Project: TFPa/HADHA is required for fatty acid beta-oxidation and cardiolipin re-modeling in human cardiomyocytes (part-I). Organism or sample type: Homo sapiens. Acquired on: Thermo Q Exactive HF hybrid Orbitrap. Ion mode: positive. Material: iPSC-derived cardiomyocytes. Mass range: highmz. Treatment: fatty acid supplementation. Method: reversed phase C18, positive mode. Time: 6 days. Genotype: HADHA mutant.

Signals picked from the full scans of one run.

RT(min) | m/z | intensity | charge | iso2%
5.90 | 1501.5884 | 1.5e5 | - | -
5.90 | 1865.3672 | 1.3e5 | 2 | -
5.90 | 1529.1991 | 3.7e5 | 1 | -
5.90 | 1329.8628 | 2.0e5 | 1 | 43
5.90 | 1881.9077 | 1.4e5 | - | -
5.90 | 1863.8678 | 1.2e5 | 1 | -
5.90 | 1922.3865 | 1.2e5 | - | -
5.90 | 1490.5960 | 1.2e5 | 1 | -
5.90 | 1460.1194 | 1.1e5 | - | -
5.90 | 1914.4018 | 9.8e4 | - | -
5.91 | 1890.8749 | 2.5e5 | 1 | 98
5.91 | 1891.3779 | 2.3e5 | 2 | -
5.91 | 1897.8981 | 1.9e5 | - | -
5.91 | 1518.2667 | 1.9e5 | 1 | -
5.91 | 1569.1879 | 1.7e5 | - | -
5.91 | 1899.3846 | 1.7e5 | 1 | -
5.91 | 1911.9036 | 1.7e5 | - | -
5.91 | 1895.8850 | 1.6e5 | 1 | -
5.91 | 1454.3077 | 1.6e5 | 1 | -
5.91 | 1896.3934 | 1.5e5 | 2 | -
5.91 | 1887.8750 | 1.5e5 | 1 | -
5.91 | 1899.8761 | 1.5e5 | 1 | -
5.91 | 1853.8558 | 1.4e5 | 2 | -
5.91 | 1524.5980 | 1.2e5 | - | -
5.91 | 1579.1815 | 1.2e5 | - | -
5.91 | 1514.5860 | 1.2e5 | 1 | 81
5.91 | 1556.6210 | 9.9e4 | - | -
5.91 | 1518.6288 | 9.2e4 | - | -
5.92 | 1616.2044 | 4.1e5 | 1 | 49
5.92 | 1879.8815 | 3.8e5 | 1 | -
5.92 | 1903.8791 | 2.9e5 | 1 | 66
5.92 | 1904.3856 | 2.8e5 | 1 | 83
5.92 | 1911.3759 | 1.4e5 | - | -
5.92 | 1468.1135 | 1.3e5 | 1 | -
5.92 | 1888.3755 | 1.0e5 | 2 | -
5.92 | 1502.5956 | 1.0e5 | 1 | -
5.92 | 1526.5932 | 9.6e4 | 1 | -
5.93 | 1902.3737 | 1.8e5 | 2 | -
5.93 | 1514.3700 | 1.2e5 | - | -
5.93 | 1925.8959 | 1.1e5 | - | -
5.93 | 1351.8419 | 1.1e5 | 1 | -
5.94 | 1459.1147 | 3.2e5 | - | -
5.94 | 1909.4053 | 2.8e5 | 1 | -
5.94 | 1913.8898 | 1.9e5 | 1 | 107
5.94 | 1918.3936 | 1.9e5 | - | -
5.94 | 1920.4001 | 1.9e5 | 1 | -
5.94 | 1909.8942 | 1.8e5 | 1 | -
5.94 | 1897.3964 | 1.7e5 | 1 | -
5.94 | 1884.3869 | 1.6e5 | 1 | -
5.94 | 1907.8875 | 1.6e5 | 1 | -
5.94 | 1922.9074 | 1.5e5 | - | -
5.94 | 1937.9208 | 1.4e5 | - | -
5.94 | 1620.1565 | 1.2e5 | 1 | 38
5.94 | 1935.9116 | 1.0e5 | - | -
5.94 | 1873.8907 | 4.0e4 | - | -
5.95 | 1570.1202 | 3.5e5 | - | -
5.95 | 1913.4042 | 1.8e5 | 1 | -
5.95 | 1545.6226 | 1.7e5 | - | -
5.95 | 1917.9040 | 1.7e5 | 1 | 106
5.95 | 1916.4025 | 1.7e5 | 1 | 66
5.95 | 1884.8946 | 1.6e5 | - | -
5.95 | 1932.4074 | 1.5e5 | 1 | -
5.95 | 1540.6037 | 1.3e5 | 1 | -
5.95 | 1889.3883 | 1.2e5 | 2 | -
5.95 | 1929.4088 | 1.2e5 | 2 | -
5.95 | 1519.6143 | 1.1e5 | 1 | 66
5.95 | 1544.6195 | 1.1e5 | - | -
5.95 | 1521.8975 | 9.4e4 | - | -
5.95 | 1507.6137 | 7.2e4 | 1 | -
5.95 | 1499.9167 | 6.2e4 | - | -
5.95 | 1930.9102 | 1.4e5 | 1 | 84
5.95 | 1547.6306 | 9.7e4 | 1 | -
5.95 | 1898.9006 | 9.5e4 | - | -
5.95 | 1629.2457 | 7.1e4 | - | -
5.96 | 1923.9289 | 1.5e5 | 1 | -
5.96 | 1525.6393 | 1.3e5 | 1 | -
5.96 | 1543.6491 | 9.4e4 | - | -
5.97 | 1547.1414 | 3.5e5 | - | -
5.97 | 1555.1245 | 3.0e5 | - | -
5.97 | 1534.1113 | 2.2e5 | 1 | -
5.97 | 1936.9320 | 1.9e5 | - | -
5.97 | 1956.4487 | 1.8e5 | - | -
5.97 | 1537.6433 | 1.7e5 | 1 | 79
5.97 | 1935.4324 | 1.6e5 | 1 | -
5.97 | 1921.9055 | 1.6e5 | - | -
5.97 | 1952.4480 | 1.6e5 | - | -
5.97 | 1951.9385 | 1.5e5 | - | -
5.97 | 1943.9395 | 1.5e5 | - | -
5.97 | 1926.9146 | 1.4e5 | 2 | -
5.97 | 1929.4425 | 1.4e5 | - | -
5.97 | 1946.9592 | 1.4e5 | 2 | -
5.97 | 1563.6579 | 1.4e5 | - | -
5.97 | 1939.4263 | 1.3e5 | 2 | -
5.97 | 1948.4317 | 1.3e5 | - | -
5.97 | 1941.4422 | 1.3e5 | - | -
5.97 | 1604.1527 | 1.2e5 | - | -
5.97 | 1959.4250 | 1.2e5 | - | -
5.97 | 1487.0938 | 1.1e5 | 1 | -
5.97 | 1534.6323 | 6.8e4 | 1 | -
5.98 | 1965.4583 | 1.7e5 | - | -
5.98 | 1554.6623 | 1.3e5 | - | -
5.98 | 1639.1707 | 1.1e5 | - | -
5.99 | 1560.6699 | 1.3e5 | - | -
6.00 | 1967.4803 | 1.9e5 | - | -
6.00 | 1944.4687 | 1.6e5 | - | -
6.00 | 1208.8920 | 1.4e5 | - | -
6.00 | 1564.6609 | 1.2e5 | 1 | -
6.00 | 1241.8651 | 5.2e4 | - | -
6.00 | 1974.4811 | 4.1e5 | 1 | -
6.00 | 1585.6961 | 4.1e5 | 1 | -
6.00 | 1561.1319 | 3.5e5 | - | -
6.00 | 1610.7378 | 3.2e5 | - | -
6.00 | 1614.6883 | 3.0e5 | - | -
6.00 | 1978.9940 | 3.0e5 | - | -
6.00 | 1555.6675 | 2.7e5 | 2 | -
6.00 | 1956.4828 | 2.5e5 | - | -
6.00 | 1593.6955 | 2.4e5 | - | -
6.00 | 1215.9288 | 2.3e5 | 2 | -
6.00 | 1573.6680 | 2.1e5 | - | -
6.00 | 1970.9878 | 2.0e5 | - | -
6.00 | 1969.4816 | 2.0e5 | - | -
6.00 | 1566.6637 | 2.0e5 | - | -
6.00 | 1956.9715 | 1.9e5 | - | -
6.00 | 1576.6769 | 1.9e5 | - | -
6.00 | 1949.4654 | 1.9e5 | 1 | -
6.00 | 1575.7023 | 1.8e5 | - | -
6.00 | 1650.1571 | 1.7e5 | 1 | -
6.00 | 1636.1518 | 1.6e5 | - | -
6.00 | 1949.9559 | 1.6e5 | - | -
6.00 | 1960.4635 | 1.4e5 | 2 | -
6.00 | 1203.9268 | 1.3e5 | - | -
6.00 | 1660.1549 | 1.3e5 | - | -
6.00 | 1247.3883 | 1.3e5 | - | -
6.00 | 1657.6722 | 1.2e5 | 2 | -
6.00 | 1210.8847 | 1.0e5 | - | -
6.00 | 1230.3763 | 9.1e4 | - | -
6.00 | 1934.9575 | 8.9e4 | - | -
6.00 | 1251.8311 | 8.9e4 | - | -
6.00 | 1232.3795 | 8.8e4 | - | -
6.00 | 1219.8789 | 8.4e4 | 2 | -
6.00 | 1226.8578 | 6.7e4 | - | -
6.01 | 1580.6714 | 3.8e5 | 1 | 61
6.01 | 1596.2445 | 1.9e5 | - | -
6.01 | 1632.6747 | 1.7e5 | 1 | 43
6.01 | 1609.7389 | 1.7e5 | - | -
6.01 | 1666.1878 | 1.3e5 | 1 | -
6.01 | 1558.6857 | 1.3e5 | - | -
6.01 | 1622.1613 | 1.2e5 | 1 | -
6.01 | 1239.8606 | 1.2e5 | - | -
6.01 | 1638.7027 | 1.1e5 | 2 | -
6.01 | 1238.3517 | 5.4e4 | 2 | -
6.02 | 1611.7176 | 4.1e5 | 1 | 88
6.02 | 1992.0171 | 4.1e5 | 2 | -
6.02 | 1974.9788 | 4.1e5 | 1 | -
6.02 | 1990.0017 | 3.7e5 | 1 | -
6.02 | 1627.6955 | 3.6e5 | 1 | 58
6.02 | 1982.0301 | 3.5e5 | 2 | -
6.02 | 1980.5035 | 2.7e5 | 1 | -
6.02 | 1209.8805 | 2.3e5 | 2 | -
6.02 | 1233.3851 | 2.2e5 | 2 | -
6.02 | 1243.8787 | 1.3e5 | 2 | -
6.02 | 1523.2062 | 1.3e5 | - | -
6.02 | 1561.6718 | 1.3e5 | - | -
6.02 | 1208.3939 | 1.2e5 | - | -
6.02 | 1674.1714 | 1.1e5 | - | -
6.02 | 1463.0976 | 8.2e4 | - | -
6.03 | 1616.1913 | 4.0e5 | 1 | 52
6.03 | 1996.5066 | 3.6e5 | 1 | -
6.03 | 1997.0006 | 3.5e5 | - | -
6.03 | 1217.4140 | 3.2e5 | 2 | -
6.03 | 1624.6897 | 2.8e5 | 1 | 77
6.03 | 1554.1945 | 2.5e5 | 1 | -
6.03 | 1977.9759 | 2.5e5 | - | -
6.03 | 1595.2078 | 2.3e5 | 2 | -
6.03 | 1951.9812 | 2.3e5 | 1 | -
6.03 | 1955.9585 | 1.9e5 | - | -
6.03 | 1201.3902 | 1.9e5 | 2 | -
6.03 | 1577.5396 | 1.9e5 | - | -
6.03 | 1576.9143 | 1.9e5 | 2 | -
6.03 | 1616.7014 | 1.9e5 | 2 | -
6.03 | 1534.2124 | 1.9e5 | - | -
6.03 | 1654.1783 | 1.8e5 | 1 | 96
6.03 | 1577.6767 | 1.8e5 | 1 | -
6.03 | 1971.4723 | 1.8e5 | 2 | -
6.03 | 1574.6778 | 1.7e5 | - | -
6.03 | 1958.9568 | 1.6e5 | 1 | -
6.03 | 1644.1959 | 1.6e5 | - | -
6.03 | 1934.4647 | 1.4e5 | - | -
6.03 | 1230.8790 | 1.3e5 | 2 | -
6.03 | 1620.6801 | 1.2e5 | 1 | 88
6.03 | 1576.6149 | 1.1e5 | 1 | -
6.03 | 1661.1622 | 1.1e5 | 1 | -
6.03 | 1264.8738 | 1.0e5 | - | -
6.03 | 1266.3708 | 4.3e4 | - | -
6.03 | 1249.3715 | 4.0e4 | - | -
6.04 | 1983.9885 | 3.9e5 | 1 | 87
6.04 | 1983.4921 | 3.7e5 | 1 | 90
6.04 | 1528.1656 | 3.6e5 | 1 | -
6.04 | 1578.4758 | 3.3e5 | - | -
6.04 | 1969.9692 | 2.0e5 | - | -
